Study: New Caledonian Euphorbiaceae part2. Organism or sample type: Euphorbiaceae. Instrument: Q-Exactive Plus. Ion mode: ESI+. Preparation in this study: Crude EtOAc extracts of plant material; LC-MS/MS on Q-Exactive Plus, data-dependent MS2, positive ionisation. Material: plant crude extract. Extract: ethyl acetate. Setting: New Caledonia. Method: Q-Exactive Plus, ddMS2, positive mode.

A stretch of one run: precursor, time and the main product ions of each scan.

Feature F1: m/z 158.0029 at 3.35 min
55.9350 19
74.9380 4
78.9974 20
88.9688 3
90.9480 4
97.0078 30
106.9921 100
107.9507 4
115.9642 11
117.9595 4
125.0025 98
128.9507 23
135.9452 11
146.9610 6
153.9557 4

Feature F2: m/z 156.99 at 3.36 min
53.9397 5
61.0113 6
72.9376 4
74.9380 26
78.9974 20
92.9483 8
97.0078 33
106.9921 91
110.0712 4
113.9634 4
114.9652 4
115.9641 80
116.0052 4
125.0024 100
126.9554 8
133.9500 5
133.9744 15
144.9659 3

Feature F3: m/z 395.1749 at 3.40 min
98.0967 100
182.1537 17
311.1166 55
312.1204 4

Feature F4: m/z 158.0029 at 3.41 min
55.9350 19
72.9375 3
74.9380 5
78.9974 19
90.9480 4
97.0078 32
106.9921 97
107.9506 4
114.9716 3
115.9641 12
117.9595 5
125.0025 100
128.9507 23
135.9451 11
146.9611 6
153.9557 4

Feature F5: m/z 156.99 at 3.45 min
53.9398 6
61.0112 4
64.0262 5
72.9376 4
74.9380 24
78.9975 19
92.9484 8
97.0079 31
106.9922 87
110.0714 3
113.9637 4
114.9654 3
115.9641 71
116.0052 3
125.0025 100
126.9554 9
133.9498 5
133.9745 13
144.9657 3

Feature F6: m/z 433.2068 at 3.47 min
55.0549 7
83.0496 10
101.0598 3
111.0442 24
127.0754 7
129.0545 4
155.0701 100
156.0738 4
173.0807 18
217.1069 9

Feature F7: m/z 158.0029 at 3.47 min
55.9351 20
72.9376 3
74.9381 5
78.9975 21
90.9481 4
97.0079 31
106.9922 100
107.9508 3
114.9716 3
115.9642 11
117.9596 4
125.0026 95
128.9507 23
135.9452 11
146.9611 6
153.9556 3

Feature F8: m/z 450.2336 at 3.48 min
64.0067 10
64.0104 4
83.0495 4
83.0858 4
111.0444 13
155.0701 100
156.0732 5
173.0808 28
217.1069 17
433.2050 4

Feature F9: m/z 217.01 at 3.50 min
61.0113 14
63.8979 13
79.0217 4
111.0445 3
139.0002 8
155.0702 4
157.0109 100
174.9845 6

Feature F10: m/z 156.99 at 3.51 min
53.9398 6
61.0112 5
63.9654 5
72.9376 3
74.9380 26
78.9975 16
92.9483 8
97.0079 33
106.9922 89
113.9639 4
115.9641 84
116.0052 5
125.0025 100
126.9554 8
133.9500 4
133.9745 15

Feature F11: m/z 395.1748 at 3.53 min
98.0966 100
182.1536 17
311.1165 53

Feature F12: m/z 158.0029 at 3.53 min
55.9350 17
74.9380 5
78.9974 19
90.9480 4
97.0078 30
106.9921 98
107.9505 3
115.9641 13
117.9595 5
125.0024 100
128.9506 21
135.9451 11
146.9610 6
153.9557 4

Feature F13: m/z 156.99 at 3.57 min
53.9397 6
61.0113 4
72.9375 4
74.9380 27
78.9974 18
92.9483 9
97.0078 31
106.9921 82
110.0713 4
113.9638 4
115.9641 88
116.0050 4
125.0024 100
126.9553 7
133.9500 4
133.9744 16

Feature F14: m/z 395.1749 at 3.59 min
98.0966 100
182.1536 13
311.1167 50

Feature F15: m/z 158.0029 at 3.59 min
55.9350 19
74.9380 5
78.9974 19
90.9480 4
97.0078 31
106.9921 100
107.9505 4
115.9641 12
117.9594 5
125.0024 90
128.9506 22
135.9452 10
146.9610 5
153.9556 3

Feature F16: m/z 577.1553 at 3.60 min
153.0181 100
191.0337 36
195.0295 6
197.0436 7
209.0451 7
221.8656 7
223.0595 9
233.0448 23
251.0549 23
263.0550 6
275.0538 10

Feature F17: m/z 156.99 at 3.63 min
53.9397 5
61.0112 4
72.9376 4
74.9380 24
78.9974 17
92.9484 8
97.0078 32
106.9921 85
113.9635 3
115.9641 77
116.0052 4
125.0025 100
126.9554 9
133.9499 3
133.9745 14

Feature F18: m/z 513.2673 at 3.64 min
84.9539 1
154.9365 1
179.1425 1
250.8792 1
275.0706 2
335.0941 6
381.2238 3
513.2657 100

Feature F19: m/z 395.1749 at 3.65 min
98.0967 100
182.1539 17
311.1165 57

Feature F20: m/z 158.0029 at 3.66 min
55.9350 17
74.9380 5
78.9974 19
88.9687 3
90.9480 4
97.0078 30
106.9921 100
107.9505 3
115.9641 14
117.9595 5
125.0024 94
128.9506 22
135.9451 11
146.9610 6

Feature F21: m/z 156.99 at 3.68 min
53.9397 5
61.0113 4
72.9375 3
74.9380 24
78.9975 16
92.9484 8
97.0078 30
106.9921 82
110.0714 4
113.9638 3
115.9641 80
116.0050 3
125.0024 100
126.9553 8
133.9499 4
133.9744 15

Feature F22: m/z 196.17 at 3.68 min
55.9350 9
61.0113 10
62.0191 5
65.0063 3
71.9299 5
72.9377 6
79.0216 7
81.0701 2
87.9069 4
89.9400 1
90.9480 19
98.0603 1
102.9480 1
105.9172 10
108.9585 4
117.9171 4
118.9249 25
124.9353 4
133.9477 4
135.9276 5
136.9352 13
150.9506 1
151.9588 8
153.9379 1
165.9379 1
183.9115 1
186.0086 1
196.1693 100

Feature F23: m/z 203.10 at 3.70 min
61.0112 4
81.0702 3
84.9601 100
102.9706 9
147.1166 3
162.9732 28
179.9540 4
180.9841 20

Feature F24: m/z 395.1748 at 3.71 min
98.0967 100
182.1538 14
311.1167 53
312.1198 5

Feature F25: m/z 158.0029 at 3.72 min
55.9350 17
74.9380 6
78.9974 19
90.9480 4
97.0078 29
106.9921 100
107.9506 3
115.9641 14
117.9595 5
125.0024 92
128.9506 20
135.9452 10
146.9610 5

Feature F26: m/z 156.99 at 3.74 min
53.9397 6
61.0112 3
72.9376 5
74.9380 31
78.9974 18
92.9484 10
97.0078 30
106.9921 89
110.0713 5
113.9638 4
114.9666 4
115.9641 97
125.0024 100
126.9552 7
133.9502 4
133.9745 18

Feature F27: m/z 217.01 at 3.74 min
61.0112 15
79.0215 5
138.9995 6
157.0107 100
174.9851 4

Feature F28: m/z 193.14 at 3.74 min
72.0448 4
100.0759 7
119.0491 100
120.0525 15
193.1414 11

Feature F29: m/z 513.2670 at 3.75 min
200.8039 1
235.9567 1
235.9914 1
273.8656 1
275.0732 4
335.0946 4
336.7092 1
349.2579 1
381.2248 2
513.2662 100

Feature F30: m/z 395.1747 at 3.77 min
65.0737 6
98.0966 100
182.1536 18
311.1165 56

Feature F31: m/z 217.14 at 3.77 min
61.0112 16
79.0218 4
138.9995 9
155.0703 3
157.0107 100
174.9846 6

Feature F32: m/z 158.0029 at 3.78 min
55.9351 17
74.9380 6
78.9975 21
90.9480 4
97.0079 29
106.9921 100
107.9506 4
115.9642 15
117.9595 5
125.0025 95
128.9507 21
135.9453 11
146.9610 5

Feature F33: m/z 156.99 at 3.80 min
53.9397 4
61.0113 4
72.9376 4
74.9380 28
78.9975 18
92.9484 8
97.0079 30
106.9921 85
110.0716 4
113.9638 4
115.9641 90
125.0025 100
126.9553 7
133.0343 4
133.9501 3
133.9745 16

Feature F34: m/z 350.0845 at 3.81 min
61.0112 10
65.0735 34
71.9190 5
93.0687 5
114.0920 6
134.9562 7
233.0430 5
277.0549 69
295.0656 100

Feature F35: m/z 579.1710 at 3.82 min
71.0859 4
153.0181 100
191.0338 22
195.0287 11
197.0450 3
205.0486 4
207.0649 5
223.0600 10
233.0437 17
247.0593 10
251.0545 22
275.0554 11

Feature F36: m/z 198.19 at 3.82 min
165.0545 100
166.0578 34

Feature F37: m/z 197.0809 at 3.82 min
165.0545 100
166.0577 20
197.0806 3

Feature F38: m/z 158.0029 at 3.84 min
55.9351 14
74.9380 5
78.9975 21
90.9480 3
97.0079 28
106.9922 100
107.9506 3
115.9642 14
117.9596 5
125.0026 89
128.9508 19
135.9453 9
146.9612 5

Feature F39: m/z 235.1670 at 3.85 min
57.0704 9
121.1011 9
133.1010 8
175.1482 8
179.1063 12
181.9166 8
192.9112 14
193.9302 10
235.1682 100

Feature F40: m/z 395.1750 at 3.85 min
98.0967 100
182.1537 18
311.1167 51
335.0360 9

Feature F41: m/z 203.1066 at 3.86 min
69.0341 6
79.0548 2
84.9602 5
97.0651 4
105.0701 3
107.0494 9
107.0857 2
119.0857 5
123.0441 5
129.0700 3
131.0855 2
133.1013 3
142.0776 4
147.0804 4
147.1167 6
157.1011 12
160.0883 8
161.0596 2
161.0959 4
162.9735 2
170.0723 2
174.0676 11
175.0755 10
175.1117 27
176.1151 2
185.0959 7
188.0831 22
203.1065 100

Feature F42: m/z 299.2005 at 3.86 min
55.0550 5
67.0546 3
69.0704 6
81.0703 9
83.0859 4
95.0859 9
97.1014 4
107.0857 3
109.1013 12
121.1011 4
123.1169 47
135.0805 19
161.0963 4
163.0752 100
164.0785 6
165.0910 3
175.1116 3
177.0911 10
189.0908 20
191.1065 4
197.0959 4
201.0907 7
203.1065 43
215.1065 22
217.1214 5
229.1219 20
243.1385 6
299.2006 11

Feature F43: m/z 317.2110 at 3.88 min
95.0858 4
107.0860 4
109.1013 5
123.1168 8
135.0804 18
163.0752 100
164.0787 17
167.1429 4
189.0911 4
203.1061 4

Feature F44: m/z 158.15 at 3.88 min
55.9351 18
57.0706 11
78.9975 21
90.9481 4
97.0079 24
102.0916 40
106.9922 100
107.9507 4
117.9597 8
125.0026 81
128.9508 24
135.9453 11
146.9611 6
158.1538 88

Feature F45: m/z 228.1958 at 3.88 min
55.0550 18
61.0113 3
67.0548 33
69.0704 18
81.0704 43
83.0860 38
85.0653 4
91.0545 3
93.0702 13
95.0859 100
97.1015 26
107.0860 4
109.1015 55
111.0805 3
119.0858 12
121.1015 4
123.1172 8
133.1013 12
142.9505 4
147.1167 5
175.1481 19
183.0817 4
212.0647 24

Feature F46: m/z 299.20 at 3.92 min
81.0704 9
95.0859 10
111.0808 19
123.1167 13
139.1117 10
147.0805 12
159.0802 15
160.0881 14
161.0962 13
163.0754 28
173.0960 38
185.0962 18
187.1116 16
188.1196 28
197.0960 80
199.1112 16
201.1277 13
203.1061 12
211.1121 21
213.1272 27
214.1349 18
215.1053 13
225.1269 17
239.1424 16
267.1740 100
281.1906 9
285.1847 13
299.2000 12

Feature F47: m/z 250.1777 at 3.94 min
61.0113 20
151.8239 19
156.0181 17
185.9263 18
203.8812 23
203.9382 26
204.9272 18
208.9436 43
226.9288 51
226.9533 37
250.1776 100

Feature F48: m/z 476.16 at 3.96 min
214.7932 16
271.8777 15
342.7513 18
476.1579 100

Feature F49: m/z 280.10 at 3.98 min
61.0110 4
149.0231 15
201.0459 33
219.0566 99
220.0596 17
234.9511 5
280.0962 100

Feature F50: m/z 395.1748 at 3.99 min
98.0966 100
182.1535 17
311.1166 56
312.1194 5
365.0295 8
380.0509 19
381.0600 11

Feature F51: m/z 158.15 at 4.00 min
55.9350 21
72.9376 3
78.9974 21
88.9688 3
90.9480 5
95.0495 3
97.0078 33
102.0915 10
106.9921 100
107.9506 4
117.9595 9
125.0025 98
128.9506 24
135.9451 13
146.9610 7
153.9555 4
158.1537 18
